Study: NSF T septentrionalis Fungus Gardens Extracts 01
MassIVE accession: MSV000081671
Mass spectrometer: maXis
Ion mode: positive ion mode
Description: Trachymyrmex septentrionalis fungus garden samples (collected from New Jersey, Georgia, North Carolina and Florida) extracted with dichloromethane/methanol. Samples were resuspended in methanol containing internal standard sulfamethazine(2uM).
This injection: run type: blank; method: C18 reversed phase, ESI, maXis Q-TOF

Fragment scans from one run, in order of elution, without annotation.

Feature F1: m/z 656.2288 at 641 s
201.1689 5
213.1113 7
223.0642 7
225.0453 5
227.0421 4
229.1947 4
237.0790 100
238.0789 16
239.0834 6
240.0875 6
268.9796 5
280.2660 6
282.2745 7
299.0665 6
311.0999 11
319.2232 6
364.3519 7
375.0323 6
430.1079 6
437.9896 4
441.3202 7
447.3263 5
453.2279 5
503.2003 6
596.4717 6
617.1347 8
635.6240 6
636.6116 11

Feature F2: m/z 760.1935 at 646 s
184.0731 100
185.0793 13
223.0676 16
225.0405 13
233.1718 12
267.0098 11
271.1155 14
291.2162 15
299.0560 37
339.2982 11
357.0695 14
359.0208 27
374.0890 13
379.3991 14
417.0651 11
418.9896 11
429.0893 17
435.2806 14
445.1241 14
461.4925 11
505.3867 13
649.5717 14
679.4236 14
692.5975 15
708.5397 16
709.5500 20
719.4577 12
756.9839 13

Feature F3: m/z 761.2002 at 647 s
184.0716 14
223.0637 44
224.0617 12
225.0433 19
226.0504 11
268.9999 5
281.0494 18
285.0112 21
299.0605 70
300.0582 11
301.0609 16
317.0743 7
341.0301 10
355.0699 100
356.0733 28
357.0736 7
359.0254 8
360.0356 8
371.1014 9
373.0822 6
422.2869 5
429.0884 10
432.0862 6
504.0992 5
589.5206 5
692.6022 9
758.6207 7
759.6315 5

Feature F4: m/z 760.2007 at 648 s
184.0711 15
207.0349 5
223.0639 45
224.0656 9
225.0443 11
226.0441 6
281.0551 17
282.0518 7
283.0322 6
284.0226 5
285.0099 18
286.0098 5
297.0825 17
299.0606 63
300.0595 9
301.0582 11
341.0193 8
355.0690 100
356.0732 24
357.0690 27
359.0305 21
362.0337 5
371.0991 15
372.1072 6
373.0835 6
374.0832 9
405.3604 4
429.0869 10

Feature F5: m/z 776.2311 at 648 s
175.1475 15
177.1328 21
184.0737 30
209.0422 17
239.0940 31
241.0946 12
285.0101 26
285.0348 13
286.0073 17
297.0805 21
299.0623 100
341.0125 19
355.0771 82
356.0645 30
357.0598 22
359.0244 38
360.0235 20
361.0203 16
362.0127 13
373.0853 17
395.0330 17
431.0808 19
455.1453 12
461.9452 27
476.0032 18
577.5554 14
717.5828 16
762.5364 12

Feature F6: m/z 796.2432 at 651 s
207.0687 14
223.0578 14
225.0438 18
230.9795 16
237.0832 48
238.0814 37
239.0761 43
284.0568 15
287.0022 13
299.0600 43
300.0604 35
301.0631 31
302.0590 14
327.9661 14
343.0115 18
344.0248 14
355.0698 48
356.0680 73
357.0702 100
358.0705 37
360.0313 40
361.0242 45
374.0869 14
417.0218 16
431.0966 41
499.3064 16
524.4871 15
793.4977 13

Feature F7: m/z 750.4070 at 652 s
215.1076 6
225.0535 4
254.0465 7
268.1971 6
283.0092 5
285.1960 7
327.0780 5
340.2764 5
381.2873 4
405.3478 6
408.3130 8
409.3213 5
423.3596 18
441.2314 7
467.3086 6
552.3388 5
583.6079 7
688.3033 5
691.5848 5
709.3806 100
710.3829 25
710.9541 8
711.3863 40
712.3846 17
717.5944 7
747.4733 4
747.6093 6
748.6254 10

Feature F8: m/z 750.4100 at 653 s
387.2654 4
408.3212 5
709.3786 100
710.3796 35
711.3755 61
712.3817 9
717.5854 4
748.5800 4

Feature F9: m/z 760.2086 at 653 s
184.0763 100
223.0614 44
225.0418 18
225.0893 15
226.9986 11
231.2076 12
235.1468 16
297.0807 13
298.1055 14
299.0680 29
338.1564 13
340.1888 12
355.0615 17
355.1894 12
358.0754 11
371.1050 29
372.0962 21
373.0951 35
402.2290 12
429.0945 29
474.3228 11
575.4990 12
692.5970 12
741.5715 12
757.4164 10
757.5897 17
757.6359 14
758.6019 16

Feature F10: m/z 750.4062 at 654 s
408.3101 4
694.3497 7
709.3798 100
710.3808 53
711.3783 44
712.3893 9

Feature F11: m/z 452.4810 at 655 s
181.0525 10
197.1299 7
233.0799 6
234.2030 7
285.2093 7
313.2525 8
327.2689 5
349.1839 9
360.1820 9
367.2001 4
369.3860 6
370.2050 7
381.3148 5
397.0877 4
409.4780 11
423.3737 9
424.3623 5
449.3662 5
450.2024 6
450.2441 4
452.4801 100

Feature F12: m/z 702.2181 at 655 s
223.0667 18
225.0454 23
258.2650 17
265.2042 29
270.9883 13
279.2635 14
281.0515 20
284.0500 21
286.9993 14
291.2770 15
299.0596 31
301.0612 33
303.0328 22
334.2089 18
355.0689 100
356.0727 30
357.0742 19
359.0262 37
365.1562 13
423.3579 18
429.0816 24
429.1108 17
433.0055 13
445.3430 13
579.5461 16
607.5597 18
698.6535 13
700.6734 19

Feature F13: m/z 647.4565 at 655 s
178.1286 12
208.0473 15
221.2217 8
233.1861 13
237.1537 4
283.2720 11
347.1789 15
348.1841 6
367.2229 6
371.0790 10
371.3693 9
378.3742 11
403.2273 8
441.2985 16
442.2912 7
479.3384 5
558.4884 7
591.3236 6
591.3904 4
592.4061 9
629.5352 9
643.5626 7
644.6228 5
644.6799 10
647.4539 100

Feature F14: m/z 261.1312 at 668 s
184.1020 6
235.0872 10
245.1200 10
246.1333 7
258.9880 5
261.1296 100

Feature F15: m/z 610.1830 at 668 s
221.0835 21
225.0434 6
239.0964 26
240.0957 6
241.0966 6
267.0032 15
268.9794 11
281.0522 13
282.0479 6
285.0110 45
286.0086 6
287.0093 8
299.0615 32
300.0635 13
301.0621 4
339.0404 6
344.9770 8
355.0695 100
356.0699 36
357.0678 17
359.0335 6
373.0757 7
400.9814 16
401.9843 7
415.0380 8
416.0343 7
418.9943 19
420.9897 5

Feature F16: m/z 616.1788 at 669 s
223.0818 14
239.0936 39
240.0970 19
241.0918 35
242.0915 16
268.0023 22
268.9982 16
269.9943 13
283.0483 19
285.0096 28
286.0102 35
287.0069 55
288.0095 20
289.0039 13
299.0612 19
300.0615 28
301.0587 40
302.0623 14
305.0154 12
355.0671 18
356.0703 52
357.0676 100
358.0682 70
359.0645 37
402.9856 20
403.9841 13
421.9928 37
422.9914 15

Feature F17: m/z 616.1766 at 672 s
221.0825 14
227.0419 12
239.0948 28
240.0941 26
241.0924 34
242.0915 15
267.9992 14
268.9952 16
283.0412 19
285.0130 22
286.0096 21
287.0081 51
288.0088 30
299.0611 36
300.0605 34
301.0586 33
302.0618 17
304.0218 18
355.0712 32
356.0681 64
357.0670 73
358.0674 100
359.0634 28
402.9840 17
403.9821 21
417.0297 16
420.9922 33
421.9993 19

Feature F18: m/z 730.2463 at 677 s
223.0575 6
237.0792 100
238.0795 13
239.0774 14
311.0977 5

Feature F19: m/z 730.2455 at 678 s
223.0669 7
237.0796 100
238.0784 10
239.0790 14
311.1023 12
312.0934 4
359.0251 4

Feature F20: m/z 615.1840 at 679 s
233.1091 15
239.0945 30
241.0879 17
241.1196 14
267.0049 29
268.0050 18
270.9859 17
283.0542 19
284.0449 17
285.0153 21
286.0171 23
287.0074 33
288.0141 30
299.0598 23
300.0632 40
302.0596 22
303.0211 15
355.0746 52
356.0727 53
357.0675 100
358.0737 32
400.9949 20
401.9871 24
402.9816 14
418.0493 18
418.9870 18
420.9995 29
422.9959 19

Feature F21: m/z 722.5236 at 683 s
189.0330 8
219.1013 8
234.1525 6
303.0514 7
370.9591 7
398.3872 6
439.2246 8
495.2738 41
496.2683 13
525.0484 7
540.8610 6
551.3320 100
552.3360 36
553.3386 7
579.3829 6
607.3951 52
607.4420 9
608.3968 41
609.4006 7
611.5491 6
621.4680 7
663.4584 15
664.4713 11
665.4615 8
685.4396 58
718.7681 10
719.6378 7
720.5353 7

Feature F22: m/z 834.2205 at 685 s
173.0854 10
208.0284 8
209.0118 7
223.0667 22
225.0428 34
281.0481 11
282.0566 10
283.0509 10
285.0026 16
287.0092 9
297.0856 9
299.0632 40
300.0596 20
301.0671 13
341.0211 9
355.0718 100
356.0750 39
357.0700 38
358.0812 13
359.0278 27
360.0228 10
361.0248 8
371.0965 18
372.1059 8
429.0883 17
430.0870 9
432.0852 9
718.6500 8

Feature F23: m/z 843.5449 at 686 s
233.1745 5
341.0328 7
343.0339 8
359.0583 5
360.0717 6
415.0327 4
487.3223 4
500.3574 4
503.2413 58
504.2513 14
521.2369 5
545.2720 7
550.4405 5
564.2558 9
564.2938 5
565.2444 100
566.2534 37
567.2526 15
568.2613 5
607.3873 5
647.2914 7
719.6346 5
782.2254 7
839.1768 6
840.1726 9
841.1461 6

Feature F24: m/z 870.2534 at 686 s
223.0610 22
224.0676 12
225.0564 21
237.0811 27
238.0385 13
239.0725 19
283.0437 12
285.0141 11
299.0592 21
300.0552 17
301.0620 27
302.0573 21
311.0899 16
342.0199 13
343.0226 15
355.0687 92
356.0735 100
357.0677 81
358.0678 19
359.0266 18
360.0306 20
361.0280 26
374.0846 11
375.0702 10
375.1030 10
431.0851 43
432.0805 25
593.2875 13

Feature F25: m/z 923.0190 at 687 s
223.0781 48
225.0391 33
227.9226 50
299.0724 100
313.1129 46
355.0693 28
355.0936 46
373.0983 36
448.3489 23
487.3116 33
491.0606 55
568.3765 22
644.0376 60
707.6135 24
707.9951 46
859.5531 44
867.5526 27
875.1831 18
887.5719 36
888.5431 65
891.7496 28
920.5727 17

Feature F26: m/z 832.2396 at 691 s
221.0836 15
225.0437 12
239.0943 30
240.0943 6
241.0932 9
268.9733 5
281.0536 11
285.0101 9
295.1034 7
299.0627 45
300.0621 10
301.0553 10
341.0202 10
355.0695 100
356.0717 26
357.0663 30
358.0684 5
359.0287 13
360.0241 15
373.0833 6
415.0324 19
416.0381 6
417.0276 5
429.0897 13
430.0908 8
431.0861 6
489.0509 8
503.1073 6

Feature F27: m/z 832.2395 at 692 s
221.0832 19
225.0423 8
239.0945 36
240.0935 5
241.0891 5
281.0520 14
285.0096 15
286.0036 5
299.0616 53
300.0653 9
301.0626 8
341.0192 5
355.0683 100
356.0685 24
357.0619 14
359.0257 23
360.0280 6
374.0782 6
415.0343 24
416.0400 11
418.0389 4
418.9976 7
429.0892 10
430.0903 5
489.0575 11
503.1132 6

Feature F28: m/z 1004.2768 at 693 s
223.0613 12
239.0927 9
281.0519 7
285.0090 11
287.0036 12
297.0801 10
299.0607 28
300.0649 18
301.0644 16
302.0604 7
341.0186 10
355.0706 100
356.0684 58
357.0697 54
358.0683 34
359.0283 27
359.0643 11
360.0275 30
361.0277 25
371.1028 26
372.1016 17
373.0939 25
374.0945 14
429.0881 44
430.0885 35
431.0885 28
432.0857 8
445.1235 10

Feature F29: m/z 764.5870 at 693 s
179.1170 9
184.0718 7
268.9278 5
272.2031 7
273.1574 10
322.2128 8
360.0164 6
365.2310 6
541.2562 13
555.3901 5
582.8731 7
706.6335 100
707.6370 29
708.6435 10
709.6277 7
710.6272 5
745.4627 8
753.5472 7
760.6270 4
764.5976 11

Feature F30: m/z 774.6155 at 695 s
223.0569 10
254.0782 11
262.0964 11
282.2769 9
303.0252 9
321.2433 9
328.9617 12
355.0714 37
359.0281 10
367.2479 9
381.3698 11
388.1957 11
429.3261 9
431.0779 11
466.3002 13
467.3257 9
497.3113 9
506.3564 14
598.4012 9
706.6322 100
707.6317 29
715.5585 19
717.5021 9
722.5598 14
728.4343 10
728.6127 11
772.5444 12
774.6080 10

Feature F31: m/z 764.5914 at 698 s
209.1190 4
262.2651 5
299.0738 5
335.2246 7
340.2833 6
347.9674 6
548.4520 4
551.0164 4
615.5884 5
640.9715 5
701.9575 5
706.6296 100
707.6373 46
708.6373 13
708.6830 9
709.6352 6
724.5411 6

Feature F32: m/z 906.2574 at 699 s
221.0839 19
225.0421 30
239.0946 63
281.0497 20
295.1023 13
299.0595 36
301.0595 16
313.1084 11
314.1158 14
341.0151 17
355.0710 100
356.0820 17
357.0657 22
359.0323 39
373.0752 12
415.0353 27
416.0438 13
429.0878 57
430.0855 28
431.0879 23
539.2587 15
607.2692 11
625.2654 60
626.2651 32
885.5525 40
902.6039 14
903.5669 27
904.5554 16

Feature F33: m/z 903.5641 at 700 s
221.0844 58
225.0437 19
239.0944 37
240.0937 15
281.0491 20
295.1048 13
299.0635 29
303.0362 11
342.0210 14
355.0670 100
356.0699 14
357.0743 12
359.0299 82
360.0392 27
373.0793 28
415.0296 24
429.0879 53
430.0848 14
431.0845 12
503.1124 12
538.2557 27
607.2621 20
624.2713 16
625.2674 83
626.2618 34
885.5484 16
901.6062 17
903.5645 88

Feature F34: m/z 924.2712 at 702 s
221.0810 12
222.0842 10
225.1132 12
226.0399 7
281.0536 7
285.0190 7
299.0643 14
355.0715 17
359.0333 10
371.1176 8
417.0444 6
460.9424 10
475.9970 12
489.0693 8
535.9637 7
557.2360 6
565.9565 6
624.0477 9
711.0684 12
789.9888 6
799.5438 14
800.5643 12
816.5898 7
821.5158 7
821.5699 12
884.9852 9
901.0886 10
922.0145 100

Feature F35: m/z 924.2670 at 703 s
198.8849 6
209.0096 9
247.0241 10
299.0564 9
355.0758 6
355.1003 8
371.0900 8
429.0927 7
445.1183 10
475.0038 4
490.0553 6
497.2256 7
515.2665 6
551.0103 5
569.2443 5
585.2604 5
596.9403 5
605.2828 7
616.2128 6
649.2391 8
789.9772 8
799.5952 7
800.5470 10
801.5378 7
865.5054 5
869.2231 5
881.5120 6
922.0092 100

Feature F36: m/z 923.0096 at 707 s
234.1881 36
299.0628 80
317.2481 20
341.0141 40
355.0659 35
368.1183 24
416.0366 15
493.3759 18
503.0988 14
521.2371 18
543.2415 25
587.1736 34
603.2488 22
641.5306 25
664.1775 28
678.0156 12
750.6703 26
797.5210 25
799.5574 39
800.5585 24
814.9711 20
821.5347 32
849.5320 19
864.6068 30
865.7368 14
910.5181 20
920.6522 25
923.0085 100

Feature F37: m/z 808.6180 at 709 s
133.9841 5
191.1040 9
305.2309 5
333.1258 5
370.1897 7
423.3959 9
448.3760 4
472.2850 7
589.5196 5
601.5385 4
602.5313 7
624.5170 4
625.5365 5
677.8173 5
691.5076 6
693.0747 7
693.5536 7
701.9772 9
750.6531 100
751.6777 22
752.6680 17
792.7244 6
805.1695 5
806.5099 8

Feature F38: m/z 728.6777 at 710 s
209.1928 23
253.0985 23
255.7115 42
265.2595 31
282.2783 38
285.0155 36
289.2838 27
293.2116 50
294.2250 47
298.3075 27
300.2968 36
310.3130 40
311.3152 23
319.2250 48
329.2832 23
375.3782 27
552.8618 38
646.6488 23
652.0370 24
674.6346 49
686.4660 24
692.6528 100
692.7049 23
693.6622 36
710.6765 42
711.6615 44
725.1298 28
725.5836 44

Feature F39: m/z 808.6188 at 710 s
285.2140 9
336.1655 9
383.2143 6
388.7649 5
400.2396 21
428.0813 9
453.3379 7
533.1685 5
533.2568 12
546.7093 18
570.8994 14
602.3515 4
620.9918 15
623.5089 8
687.5789 13
708.4342 6
750.5895 11
750.6603 100
751.6615 78
752.6699 27
806.6230 11

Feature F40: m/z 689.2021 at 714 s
223.0650 12
225.0432 15
227.0395 23
228.0189 11
239.0961 45
240.1022 26
242.1058 15
268.0034 15
287.0089 14
299.0663 16
300.0621 12
341.0184 10
342.0125 13
343.0135 46
355.0701 30
356.0704 20
357.0701 30
359.0277 42
360.0303 47
361.0252 100
362.0226 26
375.0847 12
402.9799 21
421.9938 14
430.0891 28
431.0964 25
432.0902 11
685.4352 13

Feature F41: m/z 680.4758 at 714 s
200.9684 6
205.1978 6
209.0167 7
223.0592 11
225.0440 37
227.0254 7
239.0946 38
268.9770 7
281.0475 16
283.0252 6
299.0619 19
339.0510 8
341.0173 36
355.0701 56
359.0283 100
360.0312 22
400.9771 20
415.0302 10
418.9927 28
419.1642 6
429.0897 54
475.0143 7
476.9853 6
489.0493 7
495.2761 7
551.3318 23
552.3419 12
607.3931 7

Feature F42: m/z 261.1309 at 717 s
189.0889 15
192.1756 8
261.1288 100

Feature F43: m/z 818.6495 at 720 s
175.1868 17
199.1108 11
323.2911 12
337.3103 11
371.2272 8
372.1511 10
385.1814 9
397.4129 8
425.3011 12
459.3854 15
514.2633 11
521.3839 9
594.3928 13
653.4994 9
660.4283 7
660.5391 11
667.3139 9
706.5250 46
752.6817 7
753.4995 13
756.4422 10
758.5938 13
761.5079 15
762.5397 12
804.4671 8
816.0013 20
816.6398 14
818.6492 100

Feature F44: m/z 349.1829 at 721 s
197.1383 14
305.1650 23
331.1861 11
347.2166 12
349.1797 100

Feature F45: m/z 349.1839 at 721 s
191.1107 4
220.0520 6
246.1494 7
347.1377 6
349.1855 100

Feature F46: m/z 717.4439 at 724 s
206.0486 10
209.1850 7
227.0203 9
237.0803 62
238.0854 9
263.2331 11
297.1076 8
300.0681 12
319.2582 8
344.8805 9
433.7179 8
439.2224 7
461.2076 20
550.5417 7
575.5164 13
577.5206 43
578.5098 13
599.4892 11
602.5051 6
605.5383 14
617.5393 7
621.4860 25
622.5159 7
679.4366 8
715.5319 9
715.5815 8
715.6857 10
717.4446 100

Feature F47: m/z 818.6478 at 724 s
242.8818 7
245.1150 8
260.8099 8
270.1412 9
326.7810 7
353.2679 17
354.2689 13
418.2495 8
419.2795 9
551.4747 10
573.4958 9
579.2815 16
591.4951 100
592.4968 47
593.4993 11
594.3954 9
596.2712 8
633.5006 7
662.5342 10
677.4336 9
706.5304 18
706.5992 8
707.5225 9
760.4417 8
763.4976 9
816.5096 7
816.6518 10
818.6524 42

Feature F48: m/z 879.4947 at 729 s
208.0619 9
254.8996 11
271.9543 12
283.0102 15
285.1655 8
286.9871 34
287.9921 11
297.1972 10
301.0358 9
304.0842 10
304.9897 13
352.8912 8
395.7553 8
411.8540 9
451.2214 8
479.8509 10
517.1822 11
578.2018 9
578.5340 8
594.5552 9
638.5037 10
677.0557 10
703.8479 8
731.6319 9
761.0698 8
788.6902 8
844.4711 8
879.4893 100

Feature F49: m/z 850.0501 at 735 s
192.8692 11
199.1779 10
231.0204 17
298.1308 12
328.2978 12
332.0021 10
335.2603 11
409.3017 13
549.5173 14
569.2907 10
588.6509 12
608.6268 14
608.6658 11
632.2669 14
675.9800 15
680.2141 12
690.4006 13
698.1497 12
713.3585 12
721.4050 16
730.3973 12
737.4998 11
759.8323 12
767.7676 13
808.0039 100
809.0091 27
817.1261 14
833.4655 14

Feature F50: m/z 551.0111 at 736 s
201.1423 72
252.8934 67
270.9024 63
320.9913 67
324.7627 59
330.9744 59
375.4254 63
390.3960 71
393.8140 59
404.4992 96
410.7123 82
415.3855 60
421.7741 100
421.8843 67
421.9996 87
424.9933 70
431.4897 70
432.5040 89
448.9202 70
454.9415 61
460.4541 68
461.2692 76
490.3991 78
493.7143 87
499.7154 67
507.5518 63
532.6688 82
543.7344 62

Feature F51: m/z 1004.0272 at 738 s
227.0510 11
230.8869 8
246.9666 16
259.8958 16
262.9243 10
284.1929 16
290.9239 13
308.9409 14
330.8748 10
342.9713 11
363.7757 9
368.0153 11
453.2184 8
464.2691 8
483.2608 9
729.7803 14
736.7895 7
738.5580 7
761.6364 9
830.2230 14
857.1195 11
880.2480 10
922.0183 25
930.5345 15
943.9887 100
945.0087 25
946.0032 19
946.9879 8
